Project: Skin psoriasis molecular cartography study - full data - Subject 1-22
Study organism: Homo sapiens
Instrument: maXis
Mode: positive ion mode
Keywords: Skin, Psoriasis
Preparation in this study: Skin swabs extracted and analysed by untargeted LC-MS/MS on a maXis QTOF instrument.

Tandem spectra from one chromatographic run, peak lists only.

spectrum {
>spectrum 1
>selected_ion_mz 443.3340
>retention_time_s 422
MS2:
90.977 / 3
121.106 / 3
140.081 / 5
166.088 / 4
291.184 / 4
297.239 / 4
332.215 / 4
347.311 / 20
348.331 / 5
364.343 / 4
390.189 / 3
425.330 / 3
441.386 / 4
443.336 / 100
}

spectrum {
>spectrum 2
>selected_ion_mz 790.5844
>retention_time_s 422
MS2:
133.085 / 27
175.108 / 24
184.075 / 32
225.045 / 31
281.142 / 32
283.256 / 41
399.293 / 24
406.315 / 31
433.221 / 27
458.765 / 27
473.235 / 30
787.277 / 24
788.399 / 26
790.590 / 100
}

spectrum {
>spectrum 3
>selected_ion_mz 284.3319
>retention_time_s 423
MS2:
80.951 / 9
109.100 / 8
113.064 / 8
185.171 / 8
195.168 / 9
198.784 / 5
214.213 / 11
223.135 / 11
270.159 / 8
284.332 / 100
}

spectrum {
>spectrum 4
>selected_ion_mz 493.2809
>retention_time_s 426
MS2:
82.071 / 8
97.103 / 8
212.083 / 9
252.114 / 8
285.220 / 7
288.926 / 9
298.928 / 8
413.323 / 100
413.399 / 7
414.328 / 18
427.896 / 8
435.334 / 7
454.717 / 7
491.333 / 14
}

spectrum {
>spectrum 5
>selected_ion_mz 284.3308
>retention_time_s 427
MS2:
79.899 / 6
85.099 / 11
153.129 / 11
189.842 / 7
207.198 / 9
232.987 / 6
241.197 / 6
245.062 / 7
247.170 / 7
249.153 / 7
265.154 / 4
266.035 / 8
268.277 / 7
284.330 / 100
}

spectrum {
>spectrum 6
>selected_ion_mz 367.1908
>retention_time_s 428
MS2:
114.054 / 41
131.084 / 52
142.939 / 100
173.135 / 42
177.126 / 50
197.125 / 32
265.141 / 35
276.188 / 43
282.280 / 39
295.211 / 49
325.703 / 50
351.193 / 33
354.715 / 52
365.135 / 33
}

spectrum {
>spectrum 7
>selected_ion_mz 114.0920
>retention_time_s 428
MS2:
82.538 / 39
114.093 / 100
}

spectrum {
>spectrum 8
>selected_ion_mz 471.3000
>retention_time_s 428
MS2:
89.057 / 54
109.030 / 68
111.117 / 54
133.089 / 55
140.067 / 58
193.088 / 59
217.109 / 50
239.126 / 50
298.224 / 50
349.236 / 60
368.188 / 50
373.287 / 51
391.337 / 100
406.299 / 44
}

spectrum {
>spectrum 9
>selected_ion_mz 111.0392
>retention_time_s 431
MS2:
88.000 / 95
97.007 / 48
97.028 / 97
98.890 / 57
108.021 / 100
109.015 / 28
}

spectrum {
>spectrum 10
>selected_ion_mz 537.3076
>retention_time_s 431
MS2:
140.067 / 22
152.112 / 24
157.078 / 22
189.114 / 33
209.109 / 26
233.224 / 25
291.167 / 26
419.231 / 22
457.349 / 100
458.359 / 41
501.349 / 31
516.344 / 24
527.809 / 22
535.318 / 50
}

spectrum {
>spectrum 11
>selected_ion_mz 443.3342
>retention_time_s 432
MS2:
83.023 / 20
123.081 / 20
143.066 / 19
145.123 / 18
169.117 / 17
174.136 / 19
275.821 / 19
285.137 / 20
299.262 / 18
391.341 / 19
425.320 / 19
426.384 / 23
432.469 / 17
443.340 / 100
}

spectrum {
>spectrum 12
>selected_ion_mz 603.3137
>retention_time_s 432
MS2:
93.077 / 13
105.036 / 13
123.081 / 12
182.124 / 12
197.178 / 12
235.095 / 12
293.158 / 15
305.178 / 11
329.322 / 12
333.179 / 12
395.374 / 12
442.364 / 12
523.426 / 19
603.314 / 100
}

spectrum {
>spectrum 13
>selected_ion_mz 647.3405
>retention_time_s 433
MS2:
133.084 / 4
153.129 / 5
155.101 / 4
189.095 / 5
331.176 / 5
478.517 / 5
481.405 / 4
527.390 / 10
531.455 / 5
567.410 / 6
568.390 / 4
578.185 / 4
603.075 / 5
647.341 / 100
}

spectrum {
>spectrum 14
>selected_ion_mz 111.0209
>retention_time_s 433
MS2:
96.009 / 82
99.014 / 88
100.008 / 100
101.962 / 54
107.013 / 60
}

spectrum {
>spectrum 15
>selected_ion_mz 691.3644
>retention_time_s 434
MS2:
86.097 / 10
168.043 / 9
169.081 / 8
174.125 / 8
180.120 / 9
203.177 / 8
227.134 / 10
240.105 / 8
355.183 / 10
393.297 / 8
405.406 / 9
571.421 / 21
611.442 / 8
691.368 / 100
}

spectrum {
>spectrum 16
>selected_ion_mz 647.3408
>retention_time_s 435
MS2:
89.059 / 16
173.135 / 9
214.146 / 9
229.152 / 8
239.080 / 8
251.165 / 8
257.154 / 7
287.144 / 7
527.383 / 11
567.462 / 11
610.420 / 13
629.461 / 10
645.394 / 10
647.339 / 100
}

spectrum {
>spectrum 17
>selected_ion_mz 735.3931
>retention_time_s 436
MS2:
253.131 / 12
279.116 / 12
332.178 / 13
349.114 / 12
395.208 / 13
403.275 / 12
413.273 / 11
539.330 / 11
565.384 / 11
592.455 / 12
615.434 / 23
634.451 / 29
732.330 / 11
735.391 / 100
}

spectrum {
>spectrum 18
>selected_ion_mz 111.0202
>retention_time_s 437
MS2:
88.023 / 44
90.523 / 46
97.028 / 57
98.512 / 82
99.022 / 46
99.512 / 100
99.531 / 89
108.520 / 40
109.192 / 9
}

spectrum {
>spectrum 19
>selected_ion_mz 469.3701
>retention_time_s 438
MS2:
97.068 / 74
107.091 / 85
132.095 / 85
132.937 / 92
177.166 / 100
217.194 / 83
233.151 / 73
235.198 / 76
276.159 / 75
287.179 / 66
295.221 / 73
327.201 / 76
416.338 / 67
467.325 / 70
}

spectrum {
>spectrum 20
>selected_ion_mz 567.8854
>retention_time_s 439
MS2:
85.100 / 94
153.053 / 72
169.066 / 88
225.034 / 73
242.081 / 77
285.281 / 71
287.165 / 82
309.245 / 83
311.259 / 73
314.342 / 86
331.853 / 99
565.379 / 80
565.428 / 78
566.378 / 100
}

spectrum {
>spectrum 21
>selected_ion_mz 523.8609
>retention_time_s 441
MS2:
87.048 / 48
133.086 / 49
166.093 / 58
177.112 / 88
197.120 / 48
254.144 / 56
347.240 / 47
381.221 / 46
417.248 / 53
467.356 / 52
507.506 / 58
515.345 / 81
521.346 / 63
523.860 / 100
}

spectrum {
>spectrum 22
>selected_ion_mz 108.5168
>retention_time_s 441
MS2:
93.056 / 39
98.511 / 100
}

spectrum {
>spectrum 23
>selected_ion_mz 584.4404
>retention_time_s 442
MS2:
95.086 / 34
109.102 / 33
133.100 / 29
140.067 / 27
179.076 / 32
213.115 / 27
227.060 / 27
231.152 / 26
293.217 / 28
324.180 / 26
331.205 / 29
399.321 / 27
442.222 / 32
584.436 / 100
}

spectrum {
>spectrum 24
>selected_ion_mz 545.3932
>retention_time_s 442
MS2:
95.098 / 87
159.118 / 100
185.117 / 81
201.233 / 80
229.140 / 99
245.112 / 77
291.224 / 80
321.020 / 73
352.256 / 80
376.223 / 71
389.248 / 75
389.318 / 84
390.256 / 72
542.964 / 94
}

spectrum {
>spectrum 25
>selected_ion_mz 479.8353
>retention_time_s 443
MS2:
89.058 / 64
113.155 / 78
117.093 / 69
140.067 / 68
166.090 / 72
177.112 / 60
241.255 / 66
276.221 / 61
286.296 / 62
287.191 / 62
308.221 / 59
373.717 / 85
471.318 / 100
471.825 / 94
}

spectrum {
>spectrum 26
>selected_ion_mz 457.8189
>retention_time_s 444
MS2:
97.107 / 46
133.088 / 46
134.090 / 46
144.076 / 52
151.113 / 54
166.088 / 90
211.125 / 56
232.127 / 47
232.165 / 50
254.150 / 56
351.198 / 69
351.707 / 46
449.313 / 100
450.800 / 46
}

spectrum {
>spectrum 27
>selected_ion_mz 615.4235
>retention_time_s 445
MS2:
155.123 / 27
197.192 / 26
216.187 / 25
233.157 / 24
250.167 / 23
273.153 / 24
351.327 / 23
409.334 / 25
457.325 / 25
467.767 / 24
545.431 / 22
550.713 / 26
612.400 / 24
615.428 / 100
}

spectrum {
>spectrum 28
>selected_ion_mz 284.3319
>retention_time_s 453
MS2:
85.102 / 14
111.080 / 16
155.009 / 15
167.143 / 16
213.199 / 10
216.916 / 19
219.209 / 17
229.116 / 20
243.232 / 16
247.248 / 23
249.900 / 11
251.168 / 21
282.190 / 10
284.331 / 100
}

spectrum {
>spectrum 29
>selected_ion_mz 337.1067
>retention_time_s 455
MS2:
120.983 / 80
175.131 / 62
198.081 / 77
207.098 / 57
261.168 / 58
261.952 / 81
284.845 / 68
285.351 / 49
307.760 / 88
312.961 / 100
317.883 / 51
319.192 / 46
319.238 / 52
335.233 / 74
}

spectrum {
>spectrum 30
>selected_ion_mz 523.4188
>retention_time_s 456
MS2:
133.084 / 53
149.138 / 44
197.223 / 49
254.145 / 61
281.159 / 43
286.276 / 45
309.210 / 47
327.203 / 47
327.230 / 48
415.290 / 44
471.253 / 45
489.315 / 88
508.886 / 44
523.415 / 100
}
